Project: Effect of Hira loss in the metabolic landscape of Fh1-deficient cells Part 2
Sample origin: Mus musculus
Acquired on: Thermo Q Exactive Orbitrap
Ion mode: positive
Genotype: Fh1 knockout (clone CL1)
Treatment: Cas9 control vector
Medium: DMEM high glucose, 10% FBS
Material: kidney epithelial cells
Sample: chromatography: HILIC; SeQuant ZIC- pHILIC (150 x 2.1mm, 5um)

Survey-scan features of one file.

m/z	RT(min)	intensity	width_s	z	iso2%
377.174	3.66	1.1e6	16	1	-
421.138	3.66	6.1e5	10	-	-
148.076	3.66	4.8e5	12	-	-
212.085	3.66	4.2e5	77	-	-
331.165	3.66	3.8e5	10	1	-
93.070	3.66	3.0e5	8	-	-
353.146	3.66	2.5e5	8	-	-
121.078	3.68	7.8e5	11	-	-
166.104	3.68	6.8e5	10	-	-
166.060	3.68	6.6e5	12	-	-
120.095	3.68	5.3e5	10	-	-
77.038	3.68	3.4e5	11	-	-
120.091	3.68	2.5e5	9	-	-
172.075	3.68	2.3e5	12	-	-
120.098	3.68	1.7e5	13	-	-
461.138	3.68	1.3e5	23	-	-
166.100	3.70	7.2e5	13	-	-
166.111	3.70	6.1e5	12	-	-
120.118	3.70	5.0e5	11	-	-
208.116	3.70	4.6e5	15	-	-
236.073	3.70	4.0e5	19	-	-
166.115	3.70	3.7e5	16	-	-
405.221	3.70	3.5e5	15	1	-
166.125	3.70	3.2e5	11	-	-
120.089	3.70	3.1e5	11	-	-
108.052	3.70	2.0e5	14	-	-
226.082	3.70	1.7e5	11	-	-
166.102	3.73	4.6e5	10	-	-
332.005	3.73	3.1e5	29	-	-
139.015	3.73	2.2e5	13	-	-
505.221	3.73	2.1e5	10	-	-
447.160	3.73	1.9e5	9	-	-
424.185	3.73	1.7e5	19	-	-
121.087	3.73	1.5e5	18	-	-
446.219	3.75	4.4e5	9	-	-
438.379	3.75	1.7e5	5	-	-
89.071	3.75	1.6e5	13	-	-
161.107	3.75	1.5e5	16	-	-
356.154	3.75	1.5e5	10	-	-
298.167	3.77	2.3e5	10	-	-
209.069	3.77	1.9e5	24	-	-
212.011	3.77	1.4e5	14	-	-
172.133	3.77	1.2e5	8	-	-
126.091	3.77	1.2e5	31	-	-
262.118	3.77	1.2e5	18	-	-
281.140	3.79	7.1e5	10	1	-
212.105	3.79	3.2e5	9	-	-
265.139	3.79	2.5e5	21	-	-
280.144	3.79	2.2e5	6	-	-
330.059	3.79	1.3e5	14	-	-
220.182	3.79	1.2e5	13	-	-
163.054	3.81	2.0e5	23	-	-
298.114	3.81	1.6e5	11	-	-
212.063	3.81	1.2e5	16	-	-
79.021	3.83	9.3e5	13	-	-
137.081	3.83	2.7e5	6	-	-
212.109	3.83	1.4e5	23	-	-
253.264	3.83	1.3e5	23	-	-
550.708	3.83	1.3e5	8	-	-
191.085	3.85	1.0e6	14	1	-
132.096	3.85	1.8e5	5	-	-
215.023	3.85	1.4e5	28	-	-
365.207	3.87	2.4e5	24	-	-
332.185	3.87	2.1e5	23	-	-
262.165	3.89	7.9e5	21	-	-
315.158	3.89	2.6e5	19	-	-
111.067	3.89	2.4e5	20	-	-
319.054	3.89	2.0e5	16	-	-
342.202	3.89	2.0e5	17	-	-
144.065	3.89	1.5e5	18	-	-
246.124	3.92	1.9e5	15	-	-
228.098	3.94	8.2e5	20	1	-
98.984	3.94	5.8e5	8	-	-
137.046	3.94	2.5e5	13	-	-
161.092	3.96	3.5e5	18	-	-
112.050	3.96	3.4e5	6	-	-
212.105	3.96	3.0e5	6	-	-
162.022	3.96	1.2e5	14	-	-
115.095	3.96	1.2e5	20	-	-
263.168	3.96	1.2e5	15	-	-
148.097	3.98	1.4e6	13	1	-
179.048	3.98	2.1e5	21	-	-
144.102	4.00	5.9e5	15	-	-
256.165	4.00	1.8e5	19	-	-
171.110	4.00	1.5e5	11	-	-
306.181	4.00	1.3e5	26	-	-
212.179	4.00	1.2e5	78	-	-
170.081	4.00	1.2e5	21	-	-
159.113	4.02	7.0e5	18	-	-
102.091	4.02	5.7e5	286	-	-
88.076	4.02	5.1e5	9	-	-
228.268	4.04	1.2e5	8	-	-
98.984	4.06	5.7e5	8	-	-
212.086	4.06	3.9e5	29	-	-
76.076	4.06	2.1e5	14	-	-
354.285	4.06	1.5e5	21	-	-
167.163	4.08	2.2e5	16	-	-
198.087	4.08	1.8e5	20	-	-
522.379	4.08	1.7e5	30	-	-
322.161	4.08	1.4e5	11	-	-
414.285	4.08	1.3e5	13	-	-
112.051	4.10	8.4e5	14	-	-
444.270	4.10	3.0e5	48	1	-
756.552	4.10	1.2e5	10	-	-
130.159	4.10	1.2e5	5	-	-
319.140	4.12	2.3e5	18	-	-
530.142	4.12	2.1e5	10	-	-
132.059	4.15	6.7e5	7	-	-
132.092	4.15	5.5e5	16	-	-
439.185	4.15	1.8e5	7	-	-
731.540	4.15	1.5e5	5	-	-
132.117	4.17	1.1e6	6	-	-
132.086	4.17	8.7e5	10	-	-
408.209	4.17	2.4e5	9	-	-
88.112	4.17	2.1e5	9	-	-
474.149	4.17	1.4e5	15	-	-
350.192	4.19	7.4e5	15	-	-
88.076	4.19	5.9e5	6	-	-
257.053	4.19	4.3e5	18	-	-
204.112	4.19	2.3e5	18	-	-
303.056	4.19	2.3e5	13	-	-
86.088	4.19	1.7e5	10	-	-
86.074	4.19	1.5e5	14	-	-
86.104	4.19	1.5e5	10	-	-
425.178	4.19	1.5e5	7	-	-
79.021	4.21	1.1e6	16	-	-
310.140	4.21	2.9e5	11	-	-
106.086	4.21	1.9e5	14	-	-
385.101	4.23	3.0e5	23	-	-
146.081	4.23	2.3e5	11	-	-
201.087	4.23	2.3e5	15	-	-
172.110	4.23	1.5e5	13	-	-
132.143	4.25	8.5e5	18	-	-
452.167	4.25	5.0e5	19	1	-
174.014	4.25	2.8e5	24	-	-
73.065	4.25	2.0e5	6	-	-
445.667	4.25	1.9e5	8	-	-
351.195	4.25	1.7e5	9	-	-
410.184	4.25	1.5e5	18	-	-
746.603	4.25	1.4e5	9	-	-
132.118	4.27	1.1e6	9	-	-
132.110	4.27	8.5e5	14	-	-
132.120	4.27	4.8e5	16	-	-
81.045	4.27	4.5e5	29	-	-
184.061	4.27	3.8e5	20	-	-
202.071	4.27	3.2e5	25	-	-
204.133	4.27	3.0e5	14	-	-
86.100	4.27	2.9e5	6	-	-
191.103	4.27	2.5e5	14	-	-
321.202	4.27	2.3e5	13	-	-
117.091	4.27	1.9e5	10	-	-
86.105	4.27	1.8e5	8	-	-
87.093	4.27	1.8e5	13	-	-
210.170	4.27	1.6e5	15	-	-
210.079	4.27	1.5e5	6	-	-
132.112	4.29	7.3e5	16	-	-
212.080	4.29	2.3e5	13	-	-
142.123	4.29	1.5e5	6	-	-
185.129	4.29	1.3e5	44	-	-
325.038	4.29	1.3e5	14	-	-
158.118	4.29	1.2e5	37	-	-
171.076	4.31	8.2e5	16	-	-
129.102	4.31	6.7e5	11	-	-
84.044	4.31	5.2e5	16	-	-
209.069	4.31	2.2e5	43	-	-
173.092	4.31	1.7e5	6	-	-
461.138	4.31	1.6e5	8	-	-
372.249	4.31	1.3e5	10	-	-
86.093	4.33	2.3e5	14	-	-
505.221	4.33	2.0e5	15	-	-
145.049	4.35	1.4e6	15	1	-
209.092	4.35	7.9e5	15	1	-
371.237	4.35	4.5e5	55	-	-
204.113	4.35	3.7e5	13	-	-
144.065	4.35	2.8e5	15	-	-
148.060	4.35	2.6e5	14	-	-
217.118	4.38	6.6e5	36	1	-
98.983	4.38	4.3e5	6	-	-
221.138	4.38	1.9e5	21	-	-
205.121	4.38	1.3e5	10	-	-
163.073	4.38	1.2e5	8	-	-
373.164	4.40	3.0e5	18	-	-
162.083	4.40	2.5e5	8	-	-
147.076	4.40	2.0e5	11	-	-
217.101	4.40	1.9e5	11	-	-
206.040	4.40	1.7e5	11	-	-
94.065	4.40	1.6e5	8	-	-
205.120	4.40	1.5e5	19	-	-
158.096	4.40	1.3e5	10	-	-
808.583	4.40	1.3e5	19	-	-
172.097	4.40	1.2e5	13	-	-
293.196	4.40	1.2e5	10	-	-
98.984	4.42	5.6e5	10	-	-
118.080	4.42	2.4e5	21	-	-
315.158	4.42	1.7e5	11	-	-
192.065	4.42	1.6e5	13	-	-
318.300	4.42	1.6e5	23	-	-
129.066	4.42	1.6e5	8	-	-
118.070	4.42	1.3e5	20	-	-
128.071	4.42	1.3e5	6	-	-
204.153	4.42	1.2e5	11	-	-
210.113	4.42	1.2e5	18	-	-
118.082	4.44	4.9e5	10	-	-
288.225	4.44	1.3e5	11	-	-
427.154	4.44	1.3e5	11	-	-
275.258	4.44	1.2e5	13	-	-
460.099	4.46	5.1e5	50	1	44
174.992	4.46	2.1e5	9	-	-
118.121	4.46	1.8e5	11	-	-
514.312	4.48	7.2e5	55	-	-
120.090	4.48	5.0e5	20	-	-
172.060	4.48	4.0e5	18	-	-
478.265	4.48	3.6e5	55	-	-
118.051	4.48	2.2e5	8	-	-
344.193	4.48	1.2e5	33	-	-
158.081	4.48	1.2e5	11	-	-
141.066	4.50	4.2e5	25	-	-
354.285	4.50	1.8e5	6	-	-
205.143	4.52	3.6e5	58	-	-
118.074	4.52	3.3e5	20	-	-
118.100	4.52	3.0e5	18	-	-
320.181	4.52	2.6e5	23	-	-
184.058	4.52	2.2e5	16	-	-
118.075	4.52	1.7e5	9	-	-
118.071	4.52	1.7e5	13	-	-
118.078	4.52	1.6e5	18	-	-
114.091	4.54	1.4e6	78	-	-
130.086	4.54	9.1e5	20	1	-
211.069	4.54	7.6e5	28	-	-
132.091	4.54	3.2e5	15	-	-
86.093	4.54	3.1e5	14	-	-
132.060	4.56	8.4e5	10	-	-
98.984	4.56	5.5e5	9	-	-
132.120	4.56	5.3e5	13	-	-
534.327	4.56	3.4e5	54	-	-
424.186	4.56	2.4e5	14	-	-
183.078	4.56	2.3e5	10	-	-
86.105	4.56	1.9e5	15	-	-
570.457	4.56	1.5e5	11	-	-
354.036	4.56	1.4e5	5	-	-
403.112	4.56	1.3e5	9	-	-
257.149	4.59	3.7e5	136	-	-
515.315	4.59	2.4e5	24	-	-
87.093	4.59	2.3e5	8	-	-
176.066	4.59	2.1e5	9	-	-
436.254	4.59	1.9e5	27	-	-
84.064	4.59	1.9e5	16	-	-
86.075	4.59	1.5e5	11	-	-
308.091	4.59	1.5e5	20	-	-
235.165	4.61	1.3e6	11	1	-
133.099	4.61	1.2e6	19	-	-
118.090	4.61	6.6e5	15	-	-
119.083	4.61	4.3e5	18	-	-
115.075	4.61	2.9e5	25	-	-
118.122	4.61	2.6e5	20	-	-
387.153	4.61	1.7e5	9	-	-
79.021	4.63	1.2e6	15	-	-
193.095	4.63	9.6e5	57	1	-
118.091	4.63	7.8e5	20	-	-
343.190	4.63	6.7e5	21	-	-
80.049	4.63	3.4e5	18	-	-
550.709	4.63	1.8e5	5	-	-
212.059	4.63	1.6e5	16	-	-
179.128	4.63	1.5e5	28	-	-
135.109	4.63	1.4e5	13	-	-
610.184	4.63	1.3e5	16	-	-
227.064	4.65	3.2e5	30	-	-
118.073	4.65	3.1e5	14	-	-
186.124	4.65	2.0e5	14	-	-
319.054	4.65	2.0e5	5	-	-
190.090	4.65	1.8e5	6	-	-
82.065	4.65	1.5e5	16	-	-
132.144	4.67	7.5e5	11	-	-
458.103	4.67	4.9e5	52	1	-
164.092	4.67	3.8e5	35	-	-
132.081	4.67	2.1e5	8	-	-
86.088	4.67	1.9e5	14	-	-
118.093	4.67	1.9e5	16	-	-
87.044	4.67	1.6e5	18	-	-
132.088	4.69	8.9e5	18	-	-
291.070	4.69	5.8e5	19	-	-
132.114	4.69	3.8e5	9	-	-
166.107	4.69	3.0e5	19	-	-
176.139	4.69	2.8e5	23	-	-
307.044	4.69	2.1e5	11	-	-
138.066	4.69	1.7e5	30	-	-
252.189	4.69	1.5e5	9	-	-
118.052	4.69	1.5e5	5	-	-
118.096	4.69	1.3e5	16	-	-
288.192	4.71	4.6e5	19	-	-
147.076	4.71	1.2e5	9	-	-
461.139	4.73	2.8e5	8	1	-
502.158	4.73	1.7e5	11	-	-
304.300	4.73	1.4e5	31	-	-
128.107	4.73	1.2e5	25	-	-
137.046	4.75	7.4e5	18	-	-
269.088	4.75	3.6e5	18	-	-
248.149	4.75	3.4e5	15	-	-
227.114	4.75	2.4e5	21	-	-
74.060	4.75	1.9e5	13	-	-
147.080	4.75	1.3e5	13	-	-
150.038	4.78	4.9e5	5	-	-
212.105	4.78	3.9e5	14	-	-
482.405	4.78	1.7e5	6	-	-
172.040	4.78	1.4e5	10	-	-
88.076	4.80	5.9e5	5	-	-
215.094	4.80	2.9e5	137	-	-
82.053	4.80	2.8e5	86	-	-
176.037	4.80	2.2e5	31	-	-
136.112	4.80	2.0e5	10	-	-
133.049	4.80	1.5e5	16	-	-
150.048	4.82	5.2e5	8	-	-
150.108	4.82	4.3e5	9	-	-
133.025	4.82	2.1e5	11	-	-
421.200	4.82	1.9e5	7	-	-
212.077	4.82	1.5e5	14	-	-
133.074	4.82	1.5e5	13	-	-
363.142	4.82	1.5e5	14	-	-
447.160	4.84	3.2e5	33	-	-
405.110	4.84	2.6e5	24	-	-
422.184	4.84	2.3e5	31	-	-
142.086	4.84	2.1e5	8	-	-
171.109	4.84	1.8e5	25	-	-
133.040	4.84	1.3e5	16	-	-
521.336	4.84	1.2e5	19	-	-
423.183	4.86	1.2e6	77	-	-
133.037	4.86	4.9e5	18	-	-
133.036	4.86	3.6e5	19	-	-
74.060	4.86	2.0e5	10	-	-
496.221	4.86	1.9e5	16	-	-
180.159	4.86	1.6e5	10	-	-
126.091	4.86	1.6e5	20	-	-
212.104	4.88	3.9e5	31	-	-
194.022	4.88	3.5e5	23	-	-
87.026	4.88	3.2e5	14	-	-
188.035	4.88	1.6e5	15	-	-
212.012	4.88	1.4e5	9	-	-
268.104	4.88	1.3e5	38	-	-
148.043	4.90	1.4e6	11	-	-
250.051	4.90	1.4e6	122	-	-
361.146	4.90	1.2e6	23	1	-
150.040	4.90	8.5e5	16	-	-
191.085	4.90	5.2e5	21	-	-
105.037	4.90	4.1e5	13	-	-
656.252	4.90	4.0e5	91	-	-
105.000	4.90	2.7e5	18	-	-
150.072	4.90	2.3e5	11	-	-
205.082	4.90	2.1e5	41	-	-
118.032	4.90	2.0e5	11	-	-
462.227	4.90	1.9e5	11	-	-
212.125	4.90	1.6e5	24	-	-
115.021	4.90	1.3e5	13	-	-
150.053	4.92	1.4e6	9	-	-
106.049	4.92	6.7e5	16	-	-
235.080	4.92	6.3e5	114	-	-
339.621	4.92	5.9e5	23	2	-
134.031	4.92	5.6e5	18	-	-
102.037	4.92	5.4e5	18	-	-
166.053	4.92	4.9e5	18	-	-
382.200	4.92	4.3e5	31	1	-
532.268	4.92	4.2e5	20	-	-
478.056	4.92	3.3e5	18	-	-
552.283	4.92	2.4e5	18	-	-
425.178	4.92	2.1e5	13	-	-
79.021	4.94	1.0e6	31	-	-
388.190	4.94	8.0e5	19	1	-
150.066	4.94	7.9e5	18	-	-
151.055	4.94	7.1e5	20	-	-
146.027	4.94	5.8e5	62	-	-
150.109	4.94	5.2e5	13	-	-
150.036	4.94	3.2e5	5	-	-
150.006	4.94	3.2e5	5	-	-
150.071	4.94	3.0e5	19	-	-
150.082	4.94	2.5e5	8	-	-
133.038	4.94	2.4e5	16	-	-
212.078	4.94	1.9e5	39	-	-
389.257	4.94	1.2e5	15	-	-
150.077	4.96	6.4e5	13	-	-
476.059	4.96	3.4e5	20	-	-
103.058	4.96	1.5e5	10	-	-
198.113	4.96	1.3e5	16	-	-
172.133	4.96	1.3e5	8	-	-
212.066	4.96	1.2e5	5	-	-
88.076	4.98	5.8e5	13	-	-
120.048	4.98	2.2e5	14	-	-
73.065	4.98	1.7e5	10	-	-
533.271	4.98	1.5e5	13	-	-
251.054	4.98	1.4e5	15	-	-
480.053	4.98	1.2e5	19	-	-
98.984	5.01	5.8e5	29	-	-
236.073	5.01	3.9e5	129	-	-
150.110	5.01	2.8e5	9	-	-
127.087	5.01	1.7e5	74	-	-
133.016	5.01	1.3e5	9	-	-
143.081	5.01	1.3e5	9	-	-
163.054	5.03	1.5e5	28	-	-
186.222	5.03	1.4e5	47	-	-
112.087	5.03	1.3e5	55	-	-
212.081	5.05	2.3e5	46	-	-
212.179	5.05	1.5e5	30	-	-
